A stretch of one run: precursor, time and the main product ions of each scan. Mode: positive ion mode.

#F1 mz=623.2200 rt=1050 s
428.130 / 11
503.280 / 3
507.259 / 5
508.212 / 4
535.164 / 39
536.176 / 9
549.184 / 6
563.148 / 9
564.224 / 7
573.164 / 3
574.060 / 4
591.194 / 100
592.311 / 30
595.258 / 10
596.343 / 4
605.254 / 3
606.251 / 5
607.464 / 4
608.215 / 29
609.323 / 8

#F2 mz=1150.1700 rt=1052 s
912.370 / 3
923.327 / 10
955.342 / 100
956.422 / 19
1117.279 / 25
1118.293 / 4

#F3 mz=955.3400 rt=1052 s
577.299 / 16
609.278 / 7
627.154 / 55
628.258 / 4
645.149 / 51
646.200 / 5
677.138 / 100
678.187 / 8
923.419 / 9
927.668 / 3

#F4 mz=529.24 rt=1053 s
165.061 / 4
177.123 / 11
190.995 / 4
209.114 / 14
211.181 / 5
221.187 / 7
235.126 / 8
247.235 / 19
273.242 / 4
279.131 / 8
289.233 / 3
291.189 / 49
296.917 / 4
299.163 / 4
315.225 / 15
317.251 / 8
335.096 / 51
359.215 / 5
403.152 / 100
441.271 / 14
485.165 / 11

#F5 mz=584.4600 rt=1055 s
371.151 / 35
372.162 / 5
565.331 / 3
567.216 / 100
568.264 / 23

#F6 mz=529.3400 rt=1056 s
177.075 / 9
209.047 / 11
211.127 / 5
220.971 / 5
235.057 / 5
247.234 / 15
265.019 / 5
279.200 / 6
289.264 / 4
291.247 / 43
296.982 / 5
315.214 / 13
317.082 / 10
335.168 / 41
359.139 / 7
403.197 / 100
404.246 / 5
441.250 / 8
485.274 / 6
511.335 / 13
512.203 / 4
513.396 / 4

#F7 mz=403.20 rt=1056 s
121.005 / 49
133.089 / 31
147.058 / 5
149.171 / 3
165.043 / 51
173.117 / 4
177.086 / 29
189.048 / 4
191.119 / 15
196.986 / 4
209.052 / 100
211.165 / 5
217.041 / 5
221.048 / 12
252.778 / 4
265.242 / 4
296.842 / 10
315.127 / 24
359.116 / 19

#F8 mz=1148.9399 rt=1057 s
613.248 / 5
631.209 / 4
632.165 / 16
633.236 / 18
634.083 / 10
868.064 / 14
869.117 / 12
870.160 / 6
908.250 / 4
910.656 / 5
911.353 / 44
912.385 / 27
913.344 / 6
923.201 / 5
953.236 / 18
954.164 / 6
955.270 / 100
1009.331 / 4
1115.295 / 9
1116.577 / 7
1117.488 / 12
1131.258 / 6

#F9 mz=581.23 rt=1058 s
176.995 / 15
221.055 / 8
265.010 / 8
283.087 / 12
298.769 / 3
327.137 / 6
343.088 / 8
353.195 / 4
371.246 / 100
493.160 / 6
537.257 / 10

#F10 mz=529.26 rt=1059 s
165.009 / 5
177.085 / 12
191.119 / 8
209.025 / 11
211.157 / 7
221.088 / 7
235.082 / 6
247.190 / 15
265.097 / 3
271.073 / 4
273.220 / 4
279.179 / 10
291.238 / 46
296.983 / 4
299.167 / 3
315.130 / 10
317.101 / 9
335.151 / 44
359.117 / 7
403.212 / 100
441.272 / 11
485.251 / 9

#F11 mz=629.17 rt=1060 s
525.234 / 9
568.214 / 29
569.171 / 12
601.161 / 100
602.187 / 19

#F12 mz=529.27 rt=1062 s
165.077 / 5
177.115 / 12
191.000 / 6
209.027 / 12
211.086 / 6
221.074 / 8
235.148 / 6
247.197 / 19
271.164 / 4
273.157 / 4
279.159 / 8
289.247 / 5
291.263 / 48
315.158 / 17
317.240 / 10
335.081 / 48
359.147 / 6
403.146 / 100
441.166 / 11
485.218 / 12
511.126 / 12
512.327 / 4

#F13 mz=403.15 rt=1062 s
120.934 / 18
130.897 / 5
133.056 / 38
163.088 / 7
165.038 / 72
175.048 / 9
177.144 / 18
191.142 / 8
193.104 / 7
199.056 / 3
209.032 / 100
211.133 / 4
221.145 / 7
253.090 / 7
265.126 / 5
278.967 / 6
297.030 / 7
315.110 / 24
359.155 / 18

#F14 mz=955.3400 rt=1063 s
577.221 / 5
609.201 / 8
627.142 / 58
645.190 / 56
677.133 / 100
678.280 / 5

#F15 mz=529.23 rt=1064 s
165.105 / 6
177.041 / 12
190.997 / 6
209.057 / 11
211.113 / 5
221.095 / 5
235.125 / 5
247.127 / 17
265.098 / 3
271.149 / 3
273.193 / 4
279.119 / 8
289.209 / 3
291.168 / 48
315.217 / 14
317.258 / 7
335.140 / 44
359.196 / 9
403.194 / 100
422.968 / 4
441.109 / 9
485.277 / 9

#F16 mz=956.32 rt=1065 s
577.235 / 4
609.263 / 4
627.209 / 43
628.166 / 20
645.128 / 48
646.164 / 20
677.148 / 100
678.271 / 35
923.355 / 23
924.433 / 12

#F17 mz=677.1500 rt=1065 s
627.130 / 78
628.248 / 35
644.091 / 3
645.168 / 100
646.165 / 33

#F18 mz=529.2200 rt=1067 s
165.037 / 5
177.003 / 10
191.099 / 4
209.071 / 12
211.209 / 4
221.134 / 5
235.130 / 6
247.227 / 19
273.223 / 4
279.127 / 8
289.285 / 3
291.169 / 53
297.038 / 4
299.131 / 3
315.128 / 14
317.204 / 6
335.061 / 42
359.156 / 8
403.221 / 100
441.157 / 8
485.286 / 11
511.074 / 6

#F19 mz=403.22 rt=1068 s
120.975 / 26
132.985 / 28
149.122 / 4
163.079 / 5
165.100 / 60
173.090 / 5
175.069 / 3
177.072 / 27
191.057 / 4
193.137 / 4
209.069 / 100
210.930 / 5
220.975 / 11
235.243 / 4
252.972 / 10
296.972 / 9
299.224 / 4
315.175 / 25
359.195 / 12
384.986 / 4

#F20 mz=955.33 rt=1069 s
609.236 / 6
627.114 / 61
645.072 / 59
677.206 / 100

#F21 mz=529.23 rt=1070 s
165.128 / 5
177.099 / 12
191.057 / 5
209.014 / 12
211.015 / 4
221.138 / 7
235.137 / 6
247.240 / 16
273.178 / 4
279.125 / 8
289.282 / 3
291.165 / 46
297.011 / 3
315.139 / 11
317.239 / 10
335.117 / 44
359.162 / 7
403.268 / 100
441.299 / 9
485.219 / 9

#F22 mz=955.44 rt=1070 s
572.190 / 3
577.247 / 3
609.133 / 7
627.169 / 54
628.272 / 16
645.126 / 57
646.138 / 13
675.157 / 3
677.097 / 100
678.243 / 25
923.370 / 22

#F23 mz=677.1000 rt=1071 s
627.159 / 76
628.151 / 14
645.133 / 100
646.153 / 15

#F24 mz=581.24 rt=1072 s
177.024 / 11
211.101 / 5
221.064 / 8
265.063 / 10
283.090 / 10
298.837 / 4
309.108 / 3
327.235 / 10
343.023 / 10
371.269 / 100
493.309 / 8
537.251 / 9

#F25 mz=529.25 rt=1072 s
164.991 / 5
177.051 / 13
191.083 / 6
209.101 / 12
211.107 / 6
221.060 / 6
235.125 / 5
247.219 / 18
279.055 / 10
291.184 / 47
297.028 / 4
315.153 / 16
317.167 / 10
335.137 / 41
359.210 / 8
403.137 / 100
441.163 / 12
485.132 / 14
511.321 / 5

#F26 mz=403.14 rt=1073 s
121.034 / 20
131.091 / 3
133.060 / 30
163.130 / 3
165.010 / 49
174.979 / 6
177.098 / 15
191.031 / 9
209.122 / 100
211.020 / 5
221.062 / 10
235.117 / 5
253.024 / 6
279.097 / 3
297.023 / 10
299.112 / 3
315.130 / 17
359.160 / 14
384.991 / 3

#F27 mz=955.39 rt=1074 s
609.267 / 6
627.245 / 49
645.123 / 61
677.171 / 100

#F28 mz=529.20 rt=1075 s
165.087 / 6
177.006 / 11
191.075 / 4
208.980 / 10
211.103 / 3
221.040 / 7
235.061 / 4
247.121 / 16
279.093 / 7
289.189 / 4
291.180 / 42
297.133 / 4
315.106 / 13
317.183 / 8
335.122 / 41
359.194 / 8
403.157 / 100
441.260 / 12
485.226 / 9

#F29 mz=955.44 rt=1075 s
577.229 / 3
609.157 / 8
627.140 / 58
628.235 / 16
645.114 / 61
646.230 / 13
676.332 / 6
677.207 / 100
678.191 / 23
923.346 / 23

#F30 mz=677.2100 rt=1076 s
627.186 / 83
628.295 / 16
644.510 / 9
645.150 / 100
646.126 / 19

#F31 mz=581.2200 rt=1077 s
176.988 / 14
211.113 / 4
221.101 / 9
265.028 / 7
283.120 / 7
298.761 / 4
309.107 / 4
327.189 / 7
343.116 / 12
353.092 / 4
371.193 / 100
493.366 / 8
537.379 / 5

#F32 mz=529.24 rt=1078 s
165.070 / 6
176.981 / 12
191.023 / 6
209.112 / 12
211.043 / 5
221.037 / 4
235.122 / 8
247.143 / 17
271.149 / 4
273.182 / 3
279.174 / 9
291.207 / 51
296.998 / 5
299.097 / 4
315.169 / 12
317.275 / 9
335.160 / 46
359.113 / 8
403.129 / 100
441.274 / 11
485.239 / 13
511.254 / 5

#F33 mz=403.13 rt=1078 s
121.005 / 26
133.078 / 34
163.064 / 5
165.004 / 56
173.022 / 6
177.043 / 27
191.066 / 11
209.019 / 100
211.147 / 10
221.058 / 10
235.055 / 4
252.950 / 7
265.085 / 6
270.918 / 3
279.181 / 9
296.997 / 14
315.191 / 22
359.132 / 17

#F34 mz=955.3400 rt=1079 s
572.152 / 4
609.246 / 9
627.134 / 56
645.138 / 54
677.183 / 100

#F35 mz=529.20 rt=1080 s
165.042 / 4
177.072 / 12
191.080 / 5
209.079 / 10
211.060 / 5
221.101 / 6
234.992 / 4
247.155 / 16
265.061 / 3
279.110 / 8
289.225 / 5
291.148 / 46
297.141 / 4
299.046 / 4
315.141 / 12
317.264 / 11
335.179 / 45
359.180 / 8
403.191 / 100
441.188 / 10
485.294 / 8

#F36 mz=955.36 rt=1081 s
577.278 / 3
609.142 / 7
627.159 / 53
628.159 / 4
645.127 / 51
646.110 / 5
675.051 / 4
677.120 / 100
678.226 / 10
923.290 / 20

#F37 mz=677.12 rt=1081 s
627.147 / 72
628.095 / 7
645.107 / 100
646.105 / 11

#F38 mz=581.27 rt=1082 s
176.992 / 12
211.184 / 5
221.119 / 9
265.101 / 6
283.165 / 9
298.834 / 5
309.181 / 7
327.199 / 9
343.135 / 10
353.131 / 4
371.134 / 100
493.370 / 7
537.196 / 10

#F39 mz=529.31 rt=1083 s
165.064 / 5
176.996 / 10
191.152 / 5
209.080 / 12
211.100 / 4
221.064 / 5
235.131 / 4
247.154 / 18
271.119 / 4
273.182 / 5
279.213 / 9
289.218 / 4
291.197 / 56
315.183 / 16
317.218 / 10
335.142 / 43
359.170 / 7
403.174 / 100
423.093 / 4
441.157 / 9
485.164 / 11
511.186 / 6

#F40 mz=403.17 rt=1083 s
121.068 / 35
131.111 / 4
133.013 / 33
147.014 / 7
149.066 / 4
161.075 / 5
163.073 / 5
164.993 / 60
177.023 / 31
191.029 / 17
209.036 / 100
211.114 / 8
221.058 / 14
253.094 / 13
255.232 / 3
279.127 / 5
296.954 / 11
299.085 / 3
309.245 / 3
315.347 / 17
359.276 / 17

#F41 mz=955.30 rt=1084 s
572.242 / 3
609.140 / 8
627.228 / 56
645.101 / 54
677.115 / 100

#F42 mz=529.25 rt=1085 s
165.115 / 5
175.024 / 3
177.091 / 11
190.983 / 6
209.072 / 14
211.077 / 5
221.091 / 6
235.145 / 6
247.195 / 16
273.204 / 4
279.153 / 8
289.279 / 4
291.183 / 48
297.160 / 5
299.198 / 3
315.197 / 13
317.168 / 10
335.149 / 45
359.232 / 7
403.217 / 100
441.226 / 11
485.249 / 9

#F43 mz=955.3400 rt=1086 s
572.159 / 4
609.140 / 8
627.180 / 57
628.296 / 7
645.089 / 60
646.164 / 7
675.180 / 4
676.295 / 8
677.198 / 100
678.326 / 14
923.274 / 27

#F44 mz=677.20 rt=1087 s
627.142 / 87
628.193 / 10
645.122 / 100
646.164 / 12

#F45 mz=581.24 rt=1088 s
177.025 / 11
211.133 / 4
221.064 / 11
265.154 / 9
283.153 / 9
298.832 / 4
309.080 / 5
327.178 / 9
343.190 / 11
353.192 / 4
371.287 / 100
493.292 / 6
537.292 / 8

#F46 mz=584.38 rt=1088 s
371.168 / 20
567.211 / 100
568.267 / 10

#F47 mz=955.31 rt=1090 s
609.217 / 6
627.164 / 51
645.116 / 52
677.144 / 100
678.310 / 4

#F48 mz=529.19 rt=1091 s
165.088 / 5
174.946 / 3
177.043 / 10
191.040 / 4
209.105 / 14
211.112 / 7
220.966 / 5
235.091 / 5
247.231 / 23
273.061 / 4
279.082 / 10
289.176 / 4
291.248 / 50
299.276 / 5
315.188 / 15
317.234 / 9
335.050 / 45
359.208 / 9
403.162 / 100
422.804 / 4
441.274 / 13
485.199 / 9

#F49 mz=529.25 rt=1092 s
165.096 / 6
177.099 / 10
191.096 / 5
209.034 / 12
211.140 / 5
221.096 / 5
235.153 / 7
247.204 / 17
265.089 / 4
279.117 / 5
289.302 / 4
291.178 / 48
297.068 / 4
315.234 / 12
317.153 / 12
335.131 / 47
359.199 / 8
403.191 / 100
441.241 / 8
485.176 / 9
511.271 / 5
513.299 / 4

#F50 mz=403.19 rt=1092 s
121.040 / 16
122.914 / 5
133.049 / 29
147.155 / 4
163.069 / 5
165.037 / 51
173.107 / 6
177.090 / 15
191.135 / 8
193.154 / 5
209.100 / 100
211.111 / 7
221.006 / 13
235.158 / 4
265.227 / 4
271.205 / 10
279.155 / 8
297.032 / 13
315.126 / 19
341.081 / 4
359.176 / 12

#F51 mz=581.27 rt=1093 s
177.080 / 12
211.141 / 5
220.961 / 10
265.085 / 7
283.122 / 6
298.912 / 6
309.221 / 6
327.155 / 8
343.060 / 12
353.093 / 6
371.165 / 100
493.369 / 6
537.297 / 7

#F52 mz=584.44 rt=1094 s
371.164 / 20
567.248 / 100
568.310 / 13

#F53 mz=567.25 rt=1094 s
177.061 / 13
197.037 / 4
221.027 / 11
265.028 / 9
283.196 / 11
284.958 / 5
309.112 / 3
327.315 / 10
329.098 / 10
353.092 / 5
371.136 / 100
479.346 / 7
523.285 / 7

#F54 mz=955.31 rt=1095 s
577.264 / 3
609.168 / 7
627.159 / 58
628.220 / 6
645.062 / 58
646.202 / 6
677.151 / 100
678.305 / 7

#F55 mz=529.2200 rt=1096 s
165.076 / 8
177.129 / 10
191.177 / 6
209.135 / 12
211.105 / 6
221.001 / 6
235.141 / 6
247.176 / 14
265.093 / 3
279.029 / 7
289.185 / 5
291.229 / 54
296.977 / 4
299.124 / 3
315.169 / 13
317.248 / 11
335.039 / 36
359.251 / 8
403.137 / 100
441.281 / 8
485.124 / 7

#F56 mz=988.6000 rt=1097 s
643.401 / 15
658.054 / 60
659.167 / 100
660.192 / 15
661.165 / 22
677.211 / 24
678.232 / 17
679.275 / 19
681.162 / 19
708.238 / 36
709.230 / 75
710.089 / 46
711.134 / 22
794.982 / 17
848.506 / 32
925.841 / 15
955.562 / 33
960.295 / 16
963.053 / 14
969.424 / 34
970.747 / 40
971.671 / 14

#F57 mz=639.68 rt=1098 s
298.288 / 20
324.280 / 100
325.266 / 17
621.313 / 3
622.807 / 3
623.469 / 8

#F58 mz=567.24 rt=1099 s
177.052 / 10
221.102 / 9
265.075 / 6
283.071 / 11
285.134 / 4
309.158 / 5
327.178 / 7
329.073 / 11
353.190 / 6
371.263 / 100
479.269 / 7
523.209 / 6

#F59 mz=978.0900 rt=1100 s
543.348 / 12
668.228 / 15
680.201 / 12
681.816 / 9
682.435 / 19
697.523 / 28
698.149 / 100
699.196 / 69
700.196 / 42
782.132 / 17
783.261 / 14
829.043 / 22
838.438 / 19
864.013 / 10
918.521 / 16
929.634 / 13
944.611 / 12
946.497 / 10
958.622 / 15
959.260 / 23
960.479 / 54
967.771 / 20

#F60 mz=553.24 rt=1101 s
177.099 / 8
220.991 / 9
264.983 / 11
270.852 / 3
283.152 / 12
309.072 / 4
315.099 / 15
327.254 / 14
353.096 / 5
371.179 / 100
465.202 / 7
509.301 / 8

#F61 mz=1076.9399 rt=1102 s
570.924 / 4
614.268 / 3
621.771 / 4
688.908 / 11
690.861 / 41
691.858 / 8
704.931 / 7
706.772 / 31
707.931 / 8
724.539 / 5
795.849 / 11
797.749 / 100
798.835 / 19
840.668 / 30
841.776 / 9
881.841 / 4
882.841 / 5
883.799 / 18
884.987 / 5
900.746 / 14
901.700 / 6

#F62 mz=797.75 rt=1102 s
603.775 / 7
604.820 / 100
605.888 / 8
621.675 / 7
694.833 / 8
695.895 / 3
711.686 / 43
712.658 / 51
713.687 / 9
736.637 / 8
737.638 / 5
754.723 / 46
755.863 / 24
756.929 / 3
779.662 / 6

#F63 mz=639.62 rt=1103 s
298.288 / 18
323.318 / 25
324.278 / 100
325.290 / 15

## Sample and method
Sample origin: Ostreococcus marinus
Instrument: LTQ XL
Preparation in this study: Total lipid extracts of phytoplankton cultures analysed by LC-MS on an LTQ XL in positive ion mode.
Sample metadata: extract: total lipid extract; method: LTQ XL, positive mode
Project: Eukaryotic marine phytoplankton cultures total lipid extracts positive mode
Tags: intact polar lipids, eukaryotic marine phytoplankton, phytoplankton cultures, lipids
Repository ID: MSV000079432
